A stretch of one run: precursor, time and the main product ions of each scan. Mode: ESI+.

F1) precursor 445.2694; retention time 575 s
[445.269, 999] [443.312, 127] [95.088, 52] [337.270, 49] [434.902, 40] [443.256, 40] [308.268, 38] [184.209, 37] [381.289, 35] [409.326, 35] [205.032, 33] [331.284, 32] [186.162, 30] [86.096, 29] [117.068, 29] [380.200, 27] [405.189, 26] [122.104, 25] [165.092, 24] [191.012, 23] [329.167, 23] [331.210, 23] [342.302, 23] [377.261, 23] [133.100, 22] [206.028, 22] [228.048, 22] [233.064, 22]

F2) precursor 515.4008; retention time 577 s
[350.260, 999] [350.762, 395] [515.397, 272] [231.144, 187] [331.215, 159] [351.266, 148] [313.207, 113] [387.248, 100] [332.223, 80] [112.029, 62] [240.149, 55] [295.195, 53] [149.013, 49] [121.034, 35] [351.230, 33] [314.208, 30] [223.055, 27] [350.215, 27] [348.271, 26] [352.758, 25] [388.251, 25] [131.000, 24] [93.021, 23] [351.776, 23] [348.760, 22] [473.305, 22] [224.050, 22] [475.314, 22]

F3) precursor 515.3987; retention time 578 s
[350.259, 999] [350.761, 516] [515.394, 222] [231.143, 95] [351.264, 89] [331.217, 75] [223.050, 57] [313.274, 54] [387.241, 51] [348.261, 51] [131.003, 48] [359.267, 41] [112.026, 40] [313.206, 29] [352.252, 25] [350.711, 24] [370.771, 21] [388.244, 21] [350.168, 21] [405.252, 21]

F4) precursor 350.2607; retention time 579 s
[350.261, 999] [331.215, 579] [313.209, 230] [239.239, 224] [149.014, 181] [331.285, 181] [313.275, 174] [348.259, 151] [295.191, 129] [231.143, 115] [314.278, 107] [95.084, 93] [314.207, 90] [81.067, 88] [131.085, 87] [109.102, 81] [296.223, 78] [219.137, 74] [329.249, 72] [85.100, 58] [308.703, 56] [348.731, 54] [161.135, 53] [215.186, 53] [83.082, 48] [215.056, 45] [287.246, 44] [137.139, 43]

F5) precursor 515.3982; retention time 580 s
[350.260, 999] [350.760, 403] [515.397, 220] [231.147, 194] [331.217, 180] [223.045, 100] [313.207, 90] [387.244, 74] [240.149, 72] [131.004, 59] [313.273, 59] [112.027, 54] [405.245, 50] [351.765, 48] [142.024, 44] [388.245, 42] [183.039, 40] [297.910, 33] [371.274, 31] [513.391, 30] [351.265, 30] [473.304, 30] [314.213, 27] [348.765, 27] [161.128, 24] [349.222, 23] [350.380, 23] [391.231, 21]

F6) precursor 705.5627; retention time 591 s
[349.272, 999] [350.275, 227] [379.283, 152] [380.287, 32] [345.237, 31] [346.244, 29] [351.278, 26]

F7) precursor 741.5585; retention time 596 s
[380.287, 999] [381.290, 616] [379.285, 512] [382.289, 254] [413.221, 200] [563.407, 176] [265.251, 169] [564.408, 157] [386.261, 125] [339.294, 116] [385.770, 88] [563.904, 88] [415.213, 83] [245.032, 75] [562.407, 73] [354.195, 69] [411.220, 64] [386.759, 57] [385.256, 55] [562.908, 54] [259.044, 51] [379.234, 51] [184.073, 50] [233.015, 50] [381.216, 41] [357.305, 41] [414.220, 39] [389.266, 37]

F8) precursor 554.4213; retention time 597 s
[376.273, 999] [376.778, 456] [554.421, 258] [244.153, 207] [339.225, 171] [377.276, 113] [321.210, 106] [223.048, 74] [340.226, 64] [357.232, 56] [130.998, 54] [377.781, 41] [111.114, 40] [338.276, 37] [375.763, 36] [339.288, 34] [322.212, 33] [377.062, 27] [327.183, 26] [551.371, 26] [203.181, 26] [112.024, 24] [376.226, 24] [552.365, 23] [286.298, 22] [357.311, 21] [376.335, 21] [246.150, 20]

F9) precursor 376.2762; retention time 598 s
[376.278, 999] [244.156, 303] [339.225, 260] [149.012, 229] [265.250, 176] [121.103, 171] [321.212, 161] [357.294, 138] [81.066, 135] [83.082, 117] [283.264, 117] [266.259, 112] [374.289, 112] [149.141, 84] [191.097, 82] [123.087, 74] [135.111, 74] [223.019, 74] [280.143, 74] [357.231, 74] [164.151, 71] [165.059, 71] [330.135, 66] [267.138, 64] [247.053, 61] [247.249, 61] [282.288, 61] [121.066, 59]

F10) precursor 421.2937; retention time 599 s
[171.138, 999] [421.295, 610] [172.142, 133] [183.043, 103] [155.011, 91] [403.306, 78] [98.983, 32] [419.351, 32] [99.116, 30] [376.781, 29] [207.140, 27]

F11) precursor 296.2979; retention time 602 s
[296.297, 999] [235.166, 241] [137.139, 124] [179.102, 110] [220.919, 102] [173.991, 95] [206.941, 84] [238.068, 80] [247.241, 66]

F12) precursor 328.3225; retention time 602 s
[328.323, 999] [147.115, 153] [311.288, 134] [173.061, 112] [231.123, 112] [305.004, 105] [267.148, 99] [109.098, 93] [175.150, 93] [269.177, 86] [274.169, 86] [297.904, 86] [217.198, 83] [99.114, 77] [303.131, 77] [304.273, 77] [177.022, 73] [312.302, 67] [254.863, 64] [120.082, 61] [137.097, 57] [193.158, 54] [223.175, 54] [257.922, 54] [268.271, 48] [214.992, 35]

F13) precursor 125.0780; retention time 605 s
[125.079, 999] [116.971, 383] [115.963, 273] [84.958, 244] [84.042, 151] [84.079, 128] [81.046, 116]

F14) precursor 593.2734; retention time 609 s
[593.275, 999] [533.255, 160] [591.258, 87] [591.455, 73] [461.232, 53] [460.228, 47] [534.258, 46] [519.230, 44] [447.216, 38] [446.205, 32] [431.191, 28] [505.225, 24] [420.288, 23] [482.710, 21] [492.255, 19] [487.252, 18] [591.357, 17] [590.392, 17] [433.221, 15] [337.280, 14] [462.235, 14] [356.140, 13] [434.249, 13] [472.251, 13] [517.216, 13] [504.315, 13] [132.110, 12] [243.174, 12]

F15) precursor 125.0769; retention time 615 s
[97.963, 999] [83.058, 542]

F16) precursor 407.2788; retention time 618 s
[407.281, 999] [405.298, 555] [405.228, 116] [385.263, 111] [387.204, 99] [181.051, 92] [250.179, 92] [154.088, 82] [184.081, 82] [347.244, 75] [151.099, 72] [295.207, 72] [90.974, 70] [121.084, 65] [325.222, 65] [391.318, 65] [266.142, 60] [94.024, 58] [237.172, 58] [405.346, 58] [122.042, 55] [325.139, 55] [353.209, 53] [221.170, 51] [335.193, 51] [137.087, 48] [184.962, 48] [349.279, 48]

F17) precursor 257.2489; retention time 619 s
[257.249, 999] [88.074, 70] [153.160, 56] [85.104, 54] [245.139, 49] [135.095, 43] [130.089, 41] [149.130, 41] [159.137, 38] [212.107, 34] [239.152, 34] [103.073, 29] [177.166, 27] [145.125, 21]

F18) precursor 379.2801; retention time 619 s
[379.281, 999] [377.268, 277] [313.208, 101] [331.214, 39] [377.225, 37] [377.329, 31] [185.017, 25] [377.149, 23] [358.215, 23] [126.141, 22] [99.114, 21] [332.193, 21] [118.081, 19] [350.740, 19] [250.152, 17] [185.188, 16] [181.101, 15] [331.189, 15] [334.022, 15] [156.138, 15] [256.266, 15] [367.868, 15] [179.095, 14] [295.206, 13] [377.024, 13] [296.195, 12] [321.180, 12] [337.281, 12]

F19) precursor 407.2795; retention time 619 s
[405.297, 999] [266.174, 497] [405.343, 311] [221.170, 227] [166.088, 213] [192.141, 182] [167.089, 169] [363.160, 151] [405.102, 142] [198.024, 138] [357.229, 138] [120.080, 124] [116.069, 120] [160.991, 120] [240.152, 120] [308.824, 120] [393.200, 116] [120.953, 111] [184.074, 111] [149.024, 107] [334.304, 107] [178.118, 102] [362.334, 102] [104.106, 98] [247.152, 98] [387.121, 98] [233.191, 89] [334.181, 89]

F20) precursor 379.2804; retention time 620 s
[379.280, 999] [377.267, 524] [331.215, 102] [137.134, 41] [377.231, 37] [140.066, 35] [296.196, 35] [314.212, 34] [332.218, 34] [118.083, 32] [189.052, 31] [343.339, 31] [104.105, 30] [179.092, 30] [364.190, 30] [123.076, 28] [313.205, 28] [221.122, 27] [294.284, 26] [362.303, 26] [297.232, 25] [316.160, 25] [359.211, 25] [192.110, 24] [291.099, 24] [361.313, 24] [377.195, 24] [185.031, 22]

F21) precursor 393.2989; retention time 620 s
[393.299, 999] [349.183, 104] [353.296, 99] [391.289, 81] [372.202, 74] [367.197, 72] [331.187, 60] [189.003, 56] [243.090, 52] [116.974, 51] [350.187, 45] [209.081, 41] [313.128, 41] [354.275, 40] [182.055, 38] [227.056, 38] [346.191, 38] [354.214, 37] [225.008, 36] [105.000, 33] [345.322, 33] [369.178, 33] [130.067, 32] [218.173, 32] [363.215, 32] [161.925, 31] [174.987, 31] [217.051, 31]

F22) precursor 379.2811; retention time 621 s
[379.280, 999] [377.265, 287] [331.212, 119] [362.300, 34] [261.112, 32] [313.217, 29] [332.228, 28] [106.071, 25] [293.100, 25] [307.091, 24] [349.228, 24] [377.203, 23] [93.068, 21] [313.862, 21] [362.704, 21] [187.152, 21] [213.170, 21] [311.101, 21] [277.742, 20] [179.092, 19] [319.172, 19] [335.877, 19] [295.199, 16] [335.931, 15] [230.141, 13] [238.950, 13] [333.835, 12] [321.254, 11]

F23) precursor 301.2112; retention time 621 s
[301.211, 999] [299.313, 166] [240.243, 101] [258.247, 82] [276.272, 60] [99.079, 44] [259.125, 39] [112.116, 38] [241.251, 35] [259.224, 35] [191.093, 29] [259.265, 29] [95.088, 27] [111.065, 27] [299.266, 27] [278.082, 25] [153.101, 24] [125.131, 23] [94.066, 20]

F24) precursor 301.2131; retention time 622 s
[301.212, 999] [299.305, 164] [299.171, 92] [259.264, 89] [241.077, 80] [240.247, 77] [85.111, 74] [229.228, 74] [243.112, 65] [258.253, 65] [246.156, 59] [299.136, 59] [170.981, 56] [299.263, 54] [244.117, 48] [212.242, 45]

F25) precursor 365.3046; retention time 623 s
[365.299, 999] [363.285, 362] [243.112, 86] [153.187, 75] [337.249, 60] [162.055, 56] [331.245, 54] [275.168, 52] [301.211, 52] [197.050, 45] [164.069, 43] [303.230, 43] [325.291, 43] [140.034, 41] [363.169, 41] [153.057, 37] [335.254, 35] [283.150, 34] [288.819, 34] [175.117, 32] [299.233, 32] [338.203, 32] [317.202, 30] [254.114, 28] [246.128, 24] [268.002, 24]

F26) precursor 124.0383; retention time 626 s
[124.039, 999] [81.050, 23]

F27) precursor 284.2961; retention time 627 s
[284.296, 999] [265.251, 103] [178.981, 64] [235.152, 64] [140.116, 58] [240.876, 56] [89.947, 52] [183.061, 47] [216.928, 43] [240.124, 41] [282.211, 41] [261.901, 39] [97.061, 37] [241.271, 37] [130.119, 33] [267.197, 27] [282.179, 27] [154.942, 23]

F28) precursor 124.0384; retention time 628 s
[124.038, 999] [84.045, 45] [84.948, 44] [105.073, 38] [80.045, 28]

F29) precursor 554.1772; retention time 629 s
[371.102, 999] [223.065, 879] [355.070, 879] [299.060, 492] [372.098, 402] [285.011, 398] [225.043, 378] [281.053, 302] [297.078, 284] [226.045, 224] [356.075, 196] [373.093, 164] [207.028, 148] [266.999, 144] [300.062, 132] [357.067, 130] [167.060, 126] [503.109, 118] [224.067, 110] [298.086, 110] [301.057, 104] [549.395, 104] [551.357, 94] [209.011, 92] [141.069, 88] [181.105, 80] [82.001, 78] [341.997, 78]

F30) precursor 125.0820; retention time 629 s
[115.966, 999] [107.071, 695] [118.964, 543] [92.942, 521] [84.958, 478] [85.075, 369]

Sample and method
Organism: Mus musculus
Acquired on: maXis
Preparation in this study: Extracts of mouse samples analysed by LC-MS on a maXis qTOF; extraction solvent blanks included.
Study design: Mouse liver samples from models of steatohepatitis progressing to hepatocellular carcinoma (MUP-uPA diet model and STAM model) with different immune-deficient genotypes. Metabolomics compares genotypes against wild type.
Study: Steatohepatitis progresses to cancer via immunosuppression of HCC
